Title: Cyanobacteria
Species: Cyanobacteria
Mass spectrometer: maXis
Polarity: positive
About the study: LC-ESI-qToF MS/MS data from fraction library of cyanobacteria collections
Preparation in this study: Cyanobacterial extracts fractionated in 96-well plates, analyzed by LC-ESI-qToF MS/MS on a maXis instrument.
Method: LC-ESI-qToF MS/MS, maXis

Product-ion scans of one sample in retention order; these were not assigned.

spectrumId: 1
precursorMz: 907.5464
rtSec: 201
465.2604 (1.00)
907.5359 (0.29)
466.2646 (0.28)
467.2728 (0.17)
189.0179 (0.10)
190.0170 (0.09)
468.2827 (0.06)
327.3920 (0.05)
485.2676 (0.04)
494.2262 (0.04)

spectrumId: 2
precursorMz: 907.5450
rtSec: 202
465.2606 (1.00)
189.0154 (0.26)
466.2636 (0.25)
467.2713 (0.14)
191.0301 (0.03)
299.2336 (0.02)
469.2817 (0.02)
506.2964 (0.02)
483.2793 (0.02)

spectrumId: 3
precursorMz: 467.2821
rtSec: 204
465.2621 (1.00)
467.2755 (0.91)
189.0168 (0.26)
308.9021 (0.12)
447.2731 (0.12)
191.0324 (0.12)
308.9511 (0.09)
425.0609 (0.09)
149.0257 (0.09)
452.7009 (0.09)

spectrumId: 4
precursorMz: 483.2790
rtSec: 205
483.2718 (1.00)
465.2628 (0.19)
462.2924 (0.15)
481.2425 (0.15)
466.2638 (0.08)
444.2830 (0.06)
445.2878 (0.06)
463.2956 (0.06)
467.2762 (0.05)
480.2986 (0.05)

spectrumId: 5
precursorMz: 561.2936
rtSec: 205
483.2723 (1.00)
189.0133 (0.42)
484.2737 (0.42)
465.2616 (0.19)
257.2269 (0.11)
421.2770 (0.10)
101.0117 (0.08)
486.2888 (0.08)
524.2687 (0.08)
295.1709 (0.08)

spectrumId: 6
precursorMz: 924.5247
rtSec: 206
481.2349 (1.00)
922.0089 (0.55)
482.2361 (0.51)
923.0128 (0.22)
465.2630 (0.14)
677.9960 (0.11)
790.9778 (0.11)
466.2544 (0.10)
247.1308 (0.09)
483.2474 (0.09)

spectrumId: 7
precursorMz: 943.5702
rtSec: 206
483.2708 (1.00)
484.2752 (0.34)
465.2596 (0.31)
487.2742 (0.24)
466.2585 (0.21)
943.5624 (0.15)
499.2598 (0.12)
501.2817 (0.12)
451.3210 (0.11)
497.2781 (0.10)

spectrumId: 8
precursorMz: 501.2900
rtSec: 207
499.2639 (1.00)
457.2888 (0.22)
223.0212 (0.15)
481.2903 (0.09)
455.2708 (0.07)
499.3496 (0.07)
485.2455 (0.06)
481.2523 (0.05)
259.2446 (0.05)
338.6616 (0.05)

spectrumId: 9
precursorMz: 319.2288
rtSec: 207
162.9727 (1.00)
240.9897 (0.28)
180.9852 (0.20)
135.1189 (0.18)
113.9665 (0.16)
267.1325 (0.16)
209.1528 (0.15)
317.2112 (0.15)
258.1244 (0.12)
282.1335 (0.11)

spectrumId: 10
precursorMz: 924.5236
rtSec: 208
481.2325 (1.00)
922.0084 (0.39)
482.2381 (0.25)
483.2388 (0.16)
923.0193 (0.14)
479.2382 (0.10)
465.2539 (0.09)
789.9845 (0.07)
452.7773 (0.06)
637.1805 (0.05)

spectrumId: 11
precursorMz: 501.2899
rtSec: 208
499.2668 (1.00)
457.2950 (0.19)
455.2823 (0.11)
223.0194 (0.09)
395.3009 (0.07)
207.0293 (0.07)
458.2875 (0.07)
438.2849 (0.06)
498.2697 (0.06)
383.2896 (0.05)

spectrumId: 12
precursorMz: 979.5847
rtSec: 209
501.2839 (1.00)
499.2664 (0.86)
500.2711 (0.46)
502.2878 (0.28)
458.2934 (0.15)
220.0993 (0.13)
518.2808 (0.13)
457.3012 (0.12)
455.2726 (0.12)
502.3562 (0.12)

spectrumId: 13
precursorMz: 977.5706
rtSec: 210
499.2675 (1.00)
501.2822 (0.73)
500.2756 (0.28)
502.2829 (0.25)
503.3000 (0.17)
483.2790 (0.12)
963.5134 (0.11)
107.9687 (0.11)
411.2980 (0.10)
866.2951 (0.10)

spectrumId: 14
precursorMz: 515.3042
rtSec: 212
513.2846 (1.00)
469.2953 (0.92)
121.1012 (0.67)
479.7566 (0.55)
470.2923 (0.53)
431.2466 (0.42)
431.7552 (0.42)
199.0583 (0.42)
498.7663 (0.39)
439.2831 (0.36)

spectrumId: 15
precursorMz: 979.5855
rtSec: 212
501.2818 (1.00)
502.2831 (0.32)
979.5769 (0.23)
499.2602 (0.08)
536.2703 (0.06)
516.3039 (0.06)
519.2643 (0.06)
479.2880 (0.05)
467.2745 (0.05)
519.2319 (0.05)

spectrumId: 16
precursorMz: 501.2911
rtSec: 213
499.4205 (1.00)
461.3736 (0.52)
457.4013 (0.46)
207.0735 (0.32)
462.3588 (0.29)
298.2072 (0.28)
439.3950 (0.26)
469.4025 (0.26)
155.0671 (0.23)
256.2976 (0.22)

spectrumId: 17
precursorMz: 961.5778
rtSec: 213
501.4008 (1.00)
502.4036 (0.37)
461.3750 (0.25)
483.3905 (0.20)
503.3999 (0.18)
484.3940 (0.14)
505.3771 (0.11)
443.3774 (0.10)
457.3931 (0.10)
499.3665 (0.10)

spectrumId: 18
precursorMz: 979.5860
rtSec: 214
515.4187 (1.00)
516.4238 (0.53)
483.3818 (0.28)
439.3869 (0.19)
489.4106 (0.17)
471.3733 (0.16)
514.3992 (0.16)
485.3999 (0.15)
440.3931 (0.14)
501.4017 (0.14)

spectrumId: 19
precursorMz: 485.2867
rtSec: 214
439.3864 (1.00)
483.3859 (0.74)
440.3906 (0.35)
441.3923 (0.07)
207.0765 (0.05)
458.4049 (0.04)
197.1010 (0.03)
465.3740 (0.03)
439.1975 (0.02)
464.3964 (0.02)

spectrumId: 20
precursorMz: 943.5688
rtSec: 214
483.5013 (1.00)
439.4907 (0.70)
484.5030 (0.28)
440.4951 (0.21)
485.5078 (0.07)
207.1249 (0.03)
441.4976 (0.03)
461.5051 (0.02)
443.4926 (0.02)

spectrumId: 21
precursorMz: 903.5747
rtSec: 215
465.4819 (1.00)
425.4697 (0.43)
443.4919 (0.38)
447.4834 (0.36)
189.1059 (0.26)
466.4880 (0.26)
381.4610 (0.21)
467.4968 (0.17)
461.5083 (0.16)
462.5091 (0.16)

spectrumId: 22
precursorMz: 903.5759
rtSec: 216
465.4810 (1.00)
443.4868 (0.99)
461.5075 (0.68)
425.4731 (0.52)
407.4573 (0.31)
381.4577 (0.30)
426.4725 (0.30)
189.1031 (0.29)
466.4851 (0.26)
462.5111 (0.18)

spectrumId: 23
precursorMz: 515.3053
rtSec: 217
469.5150 (1.00)
513.5220 (0.74)
513.4478 (0.31)
470.5133 (0.28)
336.3148 (0.27)
319.3091 (0.23)
419.4200 (0.21)
437.4447 (0.21)
237.2714 (0.20)
493.5085 (0.20)

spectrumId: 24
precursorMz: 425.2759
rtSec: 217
381.4563 (1.00)
153.1255 (0.90)
385.4185 (0.72)
409.4622 (0.58)
386.4243 (0.53)
407.4526 (0.50)
151.1088 (0.43)
363.4370 (0.40)
389.4288 (0.38)
379.4423 (0.36)

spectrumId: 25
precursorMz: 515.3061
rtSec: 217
513.5271 (1.00)
474.4962 (0.43)
439.4973 (0.41)
336.3278 (0.40)
457.4384 (0.36)
484.5018 (0.30)
399.4711 (0.30)
513.4670 (0.30)
483.4894 (0.29)
512.5496 (0.29)

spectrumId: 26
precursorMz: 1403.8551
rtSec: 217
483.5004 (1.00)
943.9998 (0.40)
484.5043 (0.38)
439.4909 (0.25)
945.0020 (0.23)
440.4928 (0.11)
946.0039 (0.10)
485.5093 (0.06)
443.4893 (0.04)
461.5089 (0.03)

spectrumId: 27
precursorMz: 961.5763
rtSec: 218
501.5194 (1.00)
502.5266 (0.34)
515.5372 (0.24)
461.4858 (0.16)
499.4876 (0.14)
457.5074 (0.14)
439.4907 (0.12)
440.4868 (0.12)
483.4993 (0.12)
503.5223 (0.11)

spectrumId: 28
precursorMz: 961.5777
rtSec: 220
501.5176 (1.00)
502.5215 (0.29)
499.4809 (0.21)
461.4865 (0.20)
500.4877 (0.18)
483.4999 (0.15)
515.5394 (0.14)
439.4916 (0.12)
503.5235 (0.12)
440.4897 (0.09)

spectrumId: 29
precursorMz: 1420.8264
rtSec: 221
871.9510 (1.00)
501.5201 (0.91)
872.9545 (0.67)
889.9587 (0.43)
873.9600 (0.27)
963.0219 (0.25)
505.4982 (0.25)
483.5024 (0.24)
499.4845 (0.23)
443.4978 (0.18)

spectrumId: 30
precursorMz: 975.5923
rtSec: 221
515.5418 (1.00)
516.5433 (0.21)
517.5479 (0.15)
511.5458 (0.15)
483.4982 (0.12)
439.4940 (0.11)
501.5223 (0.11)
510.5375 (0.11)
512.5452 (0.07)
440.4985 (0.07)

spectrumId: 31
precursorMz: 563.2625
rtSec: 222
483.3847 (1.00)
439.3857 (0.36)
484.3914 (0.31)
440.3873 (0.16)
485.3959 (0.12)
487.3799 (0.11)
134.1416 (0.09)
517.4159 (0.08)
164.0856 (0.08)
253.1019 (0.08)

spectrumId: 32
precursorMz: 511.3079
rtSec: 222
509.4124 (1.00)
471.3798 (0.70)
471.4151 (0.67)
469.3671 (0.59)
313.2306 (0.51)
327.2067 (0.46)
425.3765 (0.46)
399.2724 (0.44)
495.3748 (0.43)
203.2301 (0.42)

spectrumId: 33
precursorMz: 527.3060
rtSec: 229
483.3069 (1.00)
484.3124 (0.30)
525.2852 (0.12)
485.3089 (0.10)
485.2790 (0.09)
251.0488 (0.08)
439.2808 (0.07)
440.2892 (0.06)
449.2662 (0.05)
207.0607 (0.05)

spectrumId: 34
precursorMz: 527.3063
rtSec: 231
483.3083 (1.00)
484.3115 (0.42)
525.2831 (0.09)
485.3015 (0.06)
251.0504 (0.05)
365.1745 (0.04)
502.3210 (0.03)
195.0994 (0.03)
126.0302 (0.03)
439.2747 (0.03)

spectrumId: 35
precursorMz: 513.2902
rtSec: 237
513.2844 (1.00)
511.2519 (0.50)
235.0062 (0.10)
469.2936 (0.07)
237.0378 (0.06)
469.2597 (0.05)
470.2624 (0.02)
485.3064 (0.02)
238.0372 (0.02)
193.0701 (0.01)

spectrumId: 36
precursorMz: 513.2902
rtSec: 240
511.2492 (1.00)
237.0357 (0.33)
469.2891 (0.26)
235.0048 (0.24)
452.2254 (0.16)
471.2938 (0.15)
470.2903 (0.12)
323.1178 (0.11)
324.1099 (0.11)
441.2619 (0.10)

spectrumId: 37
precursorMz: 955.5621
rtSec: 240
513.2829 (1.00)
514.2836 (0.35)
511.2466 (0.34)
512.2517 (0.14)
469.2924 (0.13)
515.2882 (0.12)
465.2611 (0.11)
235.0025 (0.10)
466.2673 (0.08)
470.2954 (0.08)

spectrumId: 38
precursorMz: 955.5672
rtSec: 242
513.2823 (1.00)
514.2874 (0.33)
469.2927 (0.20)
465.2605 (0.18)
511.2443 (0.13)
515.2860 (0.08)
512.2585 (0.07)
237.0381 (0.05)
511.2977 (0.05)
466.2579 (0.04)

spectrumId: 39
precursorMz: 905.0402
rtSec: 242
465.2615 (1.00)
466.2646 (0.29)
443.2771 (0.06)
467.2673 (0.04)
905.0275 (0.02)
444.2805 (0.02)

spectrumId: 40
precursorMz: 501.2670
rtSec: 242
499.3022 (1.00)
441.2622 (0.89)
206.9968 (0.57)
462.2509 (0.55)
462.7541 (0.54)
499.2380 (0.42)
225.0051 (0.37)
453.2560 (0.36)
333.1323 (0.36)
259.2436 (0.32)

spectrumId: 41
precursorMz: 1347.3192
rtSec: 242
465.2611 (1.00)
466.2631 (0.21)
907.5302 (0.19)
908.5372 (0.13)
905.0240 (0.10)
683.3873 (0.09)
905.5280 (0.07)
683.8846 (0.07)
904.5255 (0.06)
467.2643 (0.04)

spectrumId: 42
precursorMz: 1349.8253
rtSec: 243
465.2611 (1.00)
466.2631 (0.34)
907.5312 (0.22)
908.5320 (0.20)
683.8869 (0.09)
683.3866 (0.08)
467.2643 (0.07)
443.2816 (0.05)
909.5396 (0.04)
905.0292 (0.04)

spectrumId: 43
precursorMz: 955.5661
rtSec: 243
513.2817 (1.00)
514.2858 (0.28)
465.2578 (0.12)
515.2877 (0.11)
469.2906 (0.09)
511.2506 (0.07)
466.2635 (0.07)
443.2835 (0.06)
508.3342 (0.05)
512.2522 (0.04)

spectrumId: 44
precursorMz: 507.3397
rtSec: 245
465.2599 (1.00)
466.2652 (0.32)
443.2762 (0.14)
206.9923 (0.12)
348.6511 (0.11)
467.2662 (0.10)
489.3178 (0.09)
213.0767 (0.09)
425.2656 (0.09)
323.1097 (0.08)

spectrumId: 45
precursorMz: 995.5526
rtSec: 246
443.2776 (1.00)
444.2837 (0.41)
425.2671 (0.19)
289.1409 (0.12)
343.1879 (0.10)
259.2399 (0.10)
119.0855 (0.09)
426.2828 (0.08)
446.2840 (0.08)
357.2135 (0.07)

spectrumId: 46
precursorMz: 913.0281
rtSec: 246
466.2635 (1.00)
465.2602 (0.79)
467.2639 (0.26)
473.2714 (0.24)
908.5323 (0.20)
909.5331 (0.12)
468.2718 (0.08)
443.2747 (0.08)
441.2632 (0.05)
910.5378 (0.05)

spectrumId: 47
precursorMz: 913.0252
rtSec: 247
466.2631 (1.00)
465.2599 (0.89)
467.2671 (0.32)
473.2706 (0.22)
908.5346 (0.20)
909.5297 (0.12)
474.2713 (0.10)
443.2758 (0.08)
388.9897 (0.07)
468.2688 (0.07)

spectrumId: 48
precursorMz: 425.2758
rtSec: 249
425.2697 (1.00)
167.0332 (0.17)
257.2292 (0.16)
151.0364 (0.16)
315.1614 (0.16)
423.2875 (0.16)
153.0547 (0.12)
147.1200 (0.11)
259.2407 (0.11)
217.1264 (0.09)

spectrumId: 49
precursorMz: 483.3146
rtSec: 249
439.2792 (1.00)
481.2354 (0.85)
481.2954 (0.77)
443.2811 (0.71)
324.1294 (0.66)
167.0316 (0.65)
204.9769 (0.54)
206.9967 (0.51)
333.1300 (0.49)
259.2413 (0.48)

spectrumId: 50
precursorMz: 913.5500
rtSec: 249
465.2636 (1.00)
466.2656 (0.85)
473.2714 (0.64)
467.2714 (0.52)
443.2828 (0.18)
197.0298 (0.16)
474.2734 (0.16)
199.0461 (0.14)
468.2778 (0.14)
203.1835 (0.14)

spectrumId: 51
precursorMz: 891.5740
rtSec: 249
443.2789 (1.00)
444.2803 (0.51)
426.2734 (0.25)
465.2532 (0.19)
445.2886 (0.19)
167.0358 (0.16)
425.2672 (0.15)
831.3048 (0.11)
168.0502 (0.10)
448.1820 (0.10)

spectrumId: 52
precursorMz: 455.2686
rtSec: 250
455.2641 (1.00)
199.0434 (0.80)
197.0259 (0.19)
201.0416 (0.08)
200.0494 (0.07)
255.2112 (0.06)
237.0613 (0.05)
263.0742 (0.05)
137.0584 (0.05)
217.1961 (0.05)

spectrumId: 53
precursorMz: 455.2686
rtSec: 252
199.0426 (1.00)
197.0255 (0.25)
200.0441 (0.14)
201.0374 (0.09)
369.2363 (0.08)
169.0309 (0.06)
201.1611 (0.06)
453.2633 (0.05)
225.0575 (0.05)
255.2090 (0.05)

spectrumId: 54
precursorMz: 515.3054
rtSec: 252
513.2674 (1.00)
498.2910 (0.39)
437.2680 (0.30)
334.8118 (0.26)
471.2848 (0.26)
512.8164 (0.21)
453.2987 (0.21)
109.0986 (0.20)
222.0490 (0.20)
499.3178 (0.20)

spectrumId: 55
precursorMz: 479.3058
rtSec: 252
461.2902 (1.00)
443.2816 (0.83)
257.2273 (0.54)
319.2288 (0.47)
176.1484 (0.41)
444.2833 (0.38)
205.0497 (0.37)
477.3232 (0.35)
189.1581 (0.34)
462.2928 (0.34)

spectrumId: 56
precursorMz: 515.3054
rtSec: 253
515.2983 (1.00)
513.2747 (0.12)
471.3217 (0.05)
471.2750 (0.04)
470.2927 (0.04)
469.2927 (0.03)
193.0117 (0.03)
455.2883 (0.03)
497.2891 (0.03)
472.2801 (0.02)

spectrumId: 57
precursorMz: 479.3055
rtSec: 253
443.2794 (1.00)
461.2920 (0.78)
205.0456 (0.40)
321.1633 (0.33)
477.3226 (0.32)
203.1849 (0.32)
257.2234 (0.31)
231.2113 (0.27)
183.0663 (0.26)
462.2893 (0.24)

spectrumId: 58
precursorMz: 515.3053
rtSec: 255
515.2993 (1.00)
513.2784 (0.11)
471.2726 (0.04)
498.3002 (0.04)
471.3004 (0.03)
221.0398 (0.03)
469.2966 (0.03)
497.2885 (0.02)
441.2921 (0.02)
495.2918 (0.02)

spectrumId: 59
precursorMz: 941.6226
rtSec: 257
483.3071 (1.00)
484.3105 (0.28)
481.2943 (0.27)
465.3003 (0.08)
319.2264 (0.08)
467.3217 (0.07)
497.2735 (0.07)
501.2842 (0.07)
482.2985 (0.06)
941.6094 (0.06)

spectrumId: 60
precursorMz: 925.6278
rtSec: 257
481.2928 (1.00)
922.0133 (0.39)
482.2932 (0.35)
483.3113 (0.33)
205.0477 (0.25)
465.2682 (0.23)
923.0132 (0.21)
467.3192 (0.18)
466.2545 (0.16)
468.2773 (0.13)

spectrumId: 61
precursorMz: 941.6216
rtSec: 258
483.3094 (1.00)
484.3089 (0.31)
481.2903 (0.15)
482.2964 (0.07)
319.2270 (0.06)
485.3178 (0.06)
465.3009 (0.05)
468.3103 (0.03)
320.2254 (0.03)
467.3151 (0.03)

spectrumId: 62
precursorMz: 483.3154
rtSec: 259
481.2931 (1.00)
319.2253 (0.59)
205.0468 (0.29)
320.2305 (0.21)
465.2959 (0.21)
194.1248 (0.20)
193.1582 (0.16)
469.2947 (0.16)
139.0511 (0.15)
444.3137 (0.15)

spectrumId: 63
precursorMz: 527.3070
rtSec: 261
527.3005 (1.00)
483.3090 (0.07)
251.0533 (0.04)
484.3098 (0.02)
525.2879 (0.01)
525.3174 (0.01)
252.0539 (0.01)
386.6686 (0.01)
386.1689 (0.01)
248.0441 (0.01)

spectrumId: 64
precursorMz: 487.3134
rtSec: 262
487.3076 (1.00)
469.2941 (0.28)
484.3108 (0.22)
339.2338 (0.20)
485.2892 (0.18)
395.2620 (0.15)
470.2988 (0.15)
229.0709 (0.14)
415.2813 (0.14)
259.2422 (0.14)

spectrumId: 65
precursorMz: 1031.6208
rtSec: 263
527.2980 (1.00)
528.3031 (0.29)
483.3073 (0.16)
529.3024 (0.10)
1031.6080 (0.08)
251.0541 (0.07)
484.3100 (0.07)
509.2813 (0.03)
189.0479 (0.03)
526.3216 (0.03)

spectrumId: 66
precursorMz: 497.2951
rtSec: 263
495.2793 (1.00)
147.1175 (0.77)
367.1461 (0.76)
221.0560 (0.74)
163.1127 (0.71)
200.0988 (0.64)
326.1475 (0.64)
439.2482 (0.61)
149.1304 (0.60)
333.0778 (0.59)

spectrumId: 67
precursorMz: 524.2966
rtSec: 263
483.3087 (1.00)
251.0537 (0.68)
161.0224 (0.16)
481.2930 (0.15)
437.2635 (0.15)
484.3145 (0.14)
509.2834 (0.12)
386.1664 (0.08)
465.2927 (0.08)
499.3041 (0.07)

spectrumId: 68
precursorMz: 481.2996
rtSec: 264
461.2943 (1.00)
479.2780 (0.89)
378.0948 (0.81)
418.3341 (0.79)
457.7461 (0.75)
463.2213 (0.75)
319.2338 (0.73)
257.9443 (0.71)
460.1167 (0.71)
167.0377 (0.70)

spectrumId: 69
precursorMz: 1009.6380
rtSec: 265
505.3169 (1.00)
487.3078 (0.32)
506.3195 (0.23)
189.1672 (0.09)
260.2442 (0.09)
549.2690 (0.08)
488.3036 (0.07)
527.2965 (0.07)
325.1650 (0.06)
229.0717 (0.06)

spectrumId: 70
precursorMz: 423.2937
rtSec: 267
423.2881 (1.00)
259.2401 (0.21)
151.0382 (0.15)
153.0534 (0.13)
409.2712 (0.13)
163.1461 (0.13)
275.2324 (0.13)
151.0730 (0.12)
257.2246 (0.11)
386.2849 (0.11)

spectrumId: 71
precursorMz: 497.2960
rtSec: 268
497.2894 (1.00)
453.2993 (0.31)
454.3020 (0.10)
455.3033 (0.01)
495.3141 (0.01)
495.2701 (0.01)

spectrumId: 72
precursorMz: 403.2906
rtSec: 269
401.3049 (1.00)
383.2931 (0.64)
217.1914 (0.31)
384.2950 (0.28)
193.1260 (0.22)
149.1350 (0.22)
167.1063 (0.22)
385.2799 (0.21)
135.1169 (0.21)
203.1827 (0.17)

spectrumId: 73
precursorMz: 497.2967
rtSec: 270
497.2894 (1.00)
453.2992 (0.30)
454.3024 (0.08)
455.3043 (0.01)

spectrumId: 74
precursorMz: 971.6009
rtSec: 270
497.2884 (1.00)
453.2976 (0.27)
498.2903 (0.27)
454.3008 (0.07)
499.2937 (0.07)

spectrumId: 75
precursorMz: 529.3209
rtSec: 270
529.3138 (1.00)
527.2960 (0.37)
497.2869 (0.13)
221.0430 (0.10)
174.0483 (0.07)
312.6713 (0.07)
498.2876 (0.07)
350.1718 (0.06)
437.2297 (0.05)
453.2933 (0.05)

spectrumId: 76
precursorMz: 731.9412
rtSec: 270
431.3138 (1.00)
413.3066 (0.53)
381.2773 (0.50)
174.0434 (0.44)
432.3153 (0.40)
183.0505 (0.40)
312.1650 (0.37)
303.1620 (0.21)
709.9365 (0.21)
363.2692 (0.20)

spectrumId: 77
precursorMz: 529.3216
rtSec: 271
529.3157 (1.00)
527.2991 (0.17)
497.2869 (0.05)
312.1679 (0.03)
450.2920 (0.03)
488.7986 (0.02)
489.2972 (0.02)
483.3101 (0.02)
488.2959 (0.02)
221.0414 (0.02)

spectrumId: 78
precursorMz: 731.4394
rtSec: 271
431.3185 (1.00)
174.0430 (0.41)
413.3078 (0.39)
312.1675 (0.31)
381.2800 (0.29)
731.4303 (0.28)
183.0479 (0.26)
395.2953 (0.23)
450.2887 (0.22)
123.0432 (0.19)

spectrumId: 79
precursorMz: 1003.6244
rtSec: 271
529.3148 (1.00)
530.3188 (0.41)
527.2983 (0.15)
497.2878 (0.10)
528.3003 (0.09)
531.3212 (0.07)
498.2924 (0.04)
499.2976 (0.03)
483.3120 (0.02)
1001.6058 (0.02)

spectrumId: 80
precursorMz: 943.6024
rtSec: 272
469.2919 (1.00)
470.2957 (0.31)
497.2884 (0.12)
475.3100 (0.10)
457.2958 (0.10)
471.3027 (0.09)
498.2883 (0.07)
943.5890 (0.07)
439.2837 (0.05)
453.3036 (0.05)

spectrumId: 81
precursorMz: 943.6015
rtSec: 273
469.2925 (1.00)
470.2967 (0.26)
497.2872 (0.16)
475.3047 (0.10)
457.2931 (0.06)
529.3145 (0.05)
453.2966 (0.05)
498.2861 (0.04)
471.2973 (0.04)
499.2989 (0.04)

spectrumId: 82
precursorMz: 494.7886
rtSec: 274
453.2971 (1.00)
454.3021 (0.20)
475.2993 (0.05)
457.2952 (0.04)
275.2342 (0.02)
221.0418 (0.02)
450.2779 (0.02)
307.1525 (0.02)
453.4097 (0.02)
348.1883 (0.02)

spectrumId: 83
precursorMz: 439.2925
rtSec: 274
425.2684 (1.00)
379.2632 (0.83)
407.2605 (0.50)
257.2276 (0.43)
189.1647 (0.34)
293.1917 (0.34)
380.2691 (0.32)
361.2505 (0.32)
167.0329 (0.30)
397.2773 (0.29)

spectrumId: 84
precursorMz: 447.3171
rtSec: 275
429.3007 (1.00)
189.1611 (0.96)
259.2482 (0.93)
313.2535 (0.90)
173.1323 (0.81)
275.2299 (0.78)
257.2345 (0.70)
411.2835 (0.66)
276.2472 (0.63)
147.1216 (0.57)

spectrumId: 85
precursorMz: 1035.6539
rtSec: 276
529.3146 (1.00)
530.3167 (0.29)
1035.6456 (0.11)
497.2862 (0.10)
531.3165 (0.09)
557.3157 (0.06)
987.5403 (0.04)
559.3234 (0.03)
475.3051 (0.03)
988.5630 (0.03)

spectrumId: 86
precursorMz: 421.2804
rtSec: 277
257.2264 (1.00)
275.2384 (0.80)
258.2296 (0.34)
276.2421 (0.29)
401.2690 (0.26)
147.1170 (0.10)
201.1668 (0.10)
175.1505 (0.09)
402.2700 (0.09)
109.1029 (0.09)

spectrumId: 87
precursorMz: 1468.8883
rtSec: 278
519.2686 (1.00)
520.2733 (0.45)
994.5671 (0.34)
993.5732 (0.28)
521.2813 (0.17)
995.5831 (0.10)
519.0285 (0.09)
537.2842 (0.09)
989.5706 (0.08)
988.5754 (0.08)

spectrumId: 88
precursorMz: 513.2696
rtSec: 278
312.1684 (1.00)
183.0497 (0.61)
450.2879 (0.59)
174.0423 (0.51)
511.2618 (0.44)
312.6680 (0.43)
195.0330 (0.35)
441.2917 (0.33)
321.1682 (0.32)
469.2639 (0.24)

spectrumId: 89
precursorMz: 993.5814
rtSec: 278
519.2709 (1.00)
483.3104 (0.39)
515.2985 (0.17)
497.2788 (0.16)
529.3905 (0.16)
361.2548 (0.15)
515.2582 (0.15)
993.5694 (0.14)
457.2892 (0.14)
521.2708 (0.14)

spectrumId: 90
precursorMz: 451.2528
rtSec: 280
451.2475 (1.00)
449.2603 (0.20)
203.0316 (0.07)
124.1226 (0.07)
373.0650 (0.07)
268.1015 (0.06)
412.2542 (0.06)
274.0851 (0.06)
359.1885 (0.06)
174.9988 (0.06)

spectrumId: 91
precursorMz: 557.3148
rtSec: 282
557.3072 (1.00)
479.2804 (0.26)
281.0629 (0.23)
203.0308 (0.21)
515.2950 (0.12)
188.9791 (0.10)
215.0964 (0.09)
480.2685 (0.09)
496.3039 (0.08)
269.2365 (0.08)

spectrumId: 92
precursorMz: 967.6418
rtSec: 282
495.3077 (1.00)
498.0296 (0.30)
496.3111 (0.29)
500.0309 (0.24)
497.2959 (0.09)
499.0314 (0.09)
219.0619 (0.07)
501.0293 (0.06)
498.2867 (0.06)
404.0948 (0.06)

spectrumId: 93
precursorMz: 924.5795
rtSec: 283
451.2434 (1.00)
498.0323 (0.97)
495.3043 (0.85)
922.0111 (0.53)
500.0268 (0.51)
449.2680 (0.22)
502.0293 (0.22)
923.0071 (0.20)
497.3111 (0.16)
293.0841 (0.16)

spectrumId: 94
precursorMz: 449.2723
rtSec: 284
173.0606 (1.00)
431.3783 (0.33)
383.3497 (0.30)
432.3821 (0.23)
214.0582 (0.22)
159.1550 (0.20)
283.1754 (0.19)
277.3408 (0.19)
137.0890 (0.18)
225.0556 (0.18)

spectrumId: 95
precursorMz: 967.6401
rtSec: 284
495.4200 (1.00)
496.4238 (0.31)
500.1435 (0.23)
498.1445 (0.22)
219.1135 (0.08)
493.4006 (0.07)
499.1449 (0.07)
494.4109 (0.06)
502.1360 (0.05)
497.4212 (0.05)

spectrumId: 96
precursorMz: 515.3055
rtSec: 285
427.4858 (1.00)
239.1665 (0.52)
501.4799 (0.44)
512.4949 (0.44)
191.0890 (0.43)
309.2911 (0.40)
153.1249 (0.39)
425.4637 (0.39)
151.1089 (0.36)
466.4516 (0.35)

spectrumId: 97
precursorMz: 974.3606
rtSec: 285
500.2591 (1.00)
495.5348 (0.68)
498.2589 (0.57)
502.2567 (0.47)
501.2602 (0.24)
499.2648 (0.22)
497.5415 (0.20)
404.2800 (0.18)
496.5408 (0.18)
293.2191 (0.17)

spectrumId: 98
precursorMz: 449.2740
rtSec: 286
173.1007 (1.00)
174.1037 (0.08)
214.1487 (0.05)
82.9063 (0.05)
212.2216 (0.04)
172.9865 (0.04)
292.9858 (0.04)
364.3717 (0.04)
375.4093 (0.04)
173.1384 (0.04)

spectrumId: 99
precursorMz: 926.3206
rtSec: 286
500.2603 (1.00)
449.4746 (0.90)
502.2567 (0.60)
498.2627 (0.56)
450.4793 (0.24)
501.2623 (0.19)
173.1015 (0.18)
499.2652 (0.17)
293.2175 (0.15)
404.2827 (0.14)

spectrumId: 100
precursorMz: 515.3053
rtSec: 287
239.1627 (1.00)
465.4455 (0.93)
427.4819 (0.82)
173.0975 (0.77)
437.4646 (0.75)
466.4446 (0.71)
236.1416 (0.67)
189.0672 (0.63)
484.4698 (0.57)
428.4923 (0.53)

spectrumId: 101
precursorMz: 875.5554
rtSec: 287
449.4734 (1.00)
450.4776 (0.28)
173.1024 (0.23)
174.1037 (0.07)
447.4539 (0.06)
451.4872 (0.05)
469.5228 (0.04)
465.4488 (0.03)
498.2638 (0.03)
682.2952 (0.03)

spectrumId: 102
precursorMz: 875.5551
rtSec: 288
449.4711 (1.00)
173.1003 (0.21)
450.4761 (0.19)
451.4796 (0.07)
174.1041 (0.03)
621.5857 (0.03)
507.2887 (0.03)
525.5690 (0.03)
794.3508 (0.03)
228.1404 (0.03)

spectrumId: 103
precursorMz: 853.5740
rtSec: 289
427.4798 (1.00)
428.4816 (0.24)
449.4756 (0.22)
153.1261 (0.20)
450.4698 (0.14)
851.9298 (0.13)
410.4659 (0.12)
219.1973 (0.12)
425.4580 (0.11)
429.4919 (0.11)

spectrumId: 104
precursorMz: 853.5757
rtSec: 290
427.4793 (1.00)
428.4830 (0.25)
153.1245 (0.20)
449.4770 (0.17)
425.4676 (0.14)
429.5008 (0.13)
409.4572 (0.10)
151.1088 (0.09)
95.1302 (0.09)
187.2313 (0.08)

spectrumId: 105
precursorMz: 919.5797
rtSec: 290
449.4732 (1.00)
498.2630 (0.37)
450.4753 (0.24)
173.1002 (0.14)
493.5169 (0.12)
500.2552 (0.10)
495.5294 (0.08)
499.2610 (0.08)
451.4786 (0.08)
217.1486 (0.07)

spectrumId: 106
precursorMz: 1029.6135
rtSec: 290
557.5339 (1.00)
558.5324 (0.28)
529.5522 (0.21)
575.5498 (0.20)
559.5711 (0.16)
235.0974 (0.15)
511.4641 (0.14)
465.4436 (0.13)
486.5529 (0.12)
620.5984 (0.11)

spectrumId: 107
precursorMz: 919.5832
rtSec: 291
449.4731 (1.00)
498.2614 (0.46)
450.4749 (0.29)
493.5190 (0.20)
173.0998 (0.13)
499.2667 (0.12)
462.2673 (0.09)
500.2595 (0.09)
495.5368 (0.09)
497.5190 (0.08)

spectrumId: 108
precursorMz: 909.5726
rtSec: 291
498.2590 (1.00)
481.5103 (0.81)
437.4651 (0.75)
465.4710 (0.46)
493.5194 (0.46)
437.3974 (0.44)
483.5137 (0.37)
500.2561 (0.36)
438.4733 (0.32)
495.5415 (0.31)

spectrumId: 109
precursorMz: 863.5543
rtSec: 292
449.3699 (1.00)
173.0599 (0.39)
450.3728 (0.31)
437.3660 (0.12)
451.3841 (0.10)
245.9571 (0.07)
453.3379 (0.07)
498.8341 (0.07)
595.1274 (0.07)
265.1831 (0.07)

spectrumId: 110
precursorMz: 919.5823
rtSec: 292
449.3722 (1.00)
498.1473 (0.41)
450.3723 (0.29)
502.1418 (0.29)
173.0614 (0.28)
495.4227 (0.28)
500.1375 (0.17)
493.4052 (0.17)
217.0979 (0.13)
504.1431 (0.12)

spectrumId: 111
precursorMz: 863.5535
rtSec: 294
449.2656 (1.00)
450.2682 (0.38)
173.0204 (0.26)
465.2592 (0.19)
451.2743 (0.09)
192.9395 (0.08)
453.2346 (0.08)
188.9272 (0.08)
449.3797 (0.07)
434.2830 (0.07)

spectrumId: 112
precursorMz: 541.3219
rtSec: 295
497.2821 (1.00)
497.3122 (0.68)
498.3184 (0.55)
511.3050 (0.52)
195.0263 (0.33)
384.8219 (0.33)
257.2256 (0.31)
499.7439 (0.31)
519.0176 (0.31)
155.0323 (0.30)

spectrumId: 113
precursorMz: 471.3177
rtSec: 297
409.2738 (1.00)
455.3176 (0.71)
410.2777 (0.63)
471.3133 (0.48)
425.2722 (0.31)
457.2945 (0.29)
443.2867 (0.24)
179.0716 (0.22)
185.1321 (0.20)
199.0416 (0.20)

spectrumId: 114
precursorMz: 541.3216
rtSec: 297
497.3201 (1.00)
498.3312 (0.69)
140.0681 (0.52)
265.0665 (0.39)
308.1684 (0.35)
497.3749 (0.34)
498.2911 (0.31)
473.0129 (0.29)
182.0266 (0.29)
444.1331 (0.29)

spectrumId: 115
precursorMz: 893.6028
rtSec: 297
495.3092 (1.00)
496.3094 (0.36)
219.0653 (0.19)
891.5417 (0.13)
497.3003 (0.11)
499.3080 (0.10)
500.0336 (0.10)
893.6045 (0.06)
363.3990 (0.06)
479.2012 (0.06)

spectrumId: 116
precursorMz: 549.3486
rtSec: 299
511.3034 (1.00)
467.3141 (0.15)
512.3043 (0.15)
468.3179 (0.06)
531.3317 (0.05)
445.3268 (0.05)
292.3574 (0.04)
326.1843 (0.04)
459.2079 (0.04)
183.0540 (0.04)

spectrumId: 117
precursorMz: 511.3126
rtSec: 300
511.3050 (1.00)
467.3152 (0.39)
468.3174 (0.13)
469.3196 (0.02)

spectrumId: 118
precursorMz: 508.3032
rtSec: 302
467.3134 (1.00)
468.3159 (0.12)
326.6869 (0.03)
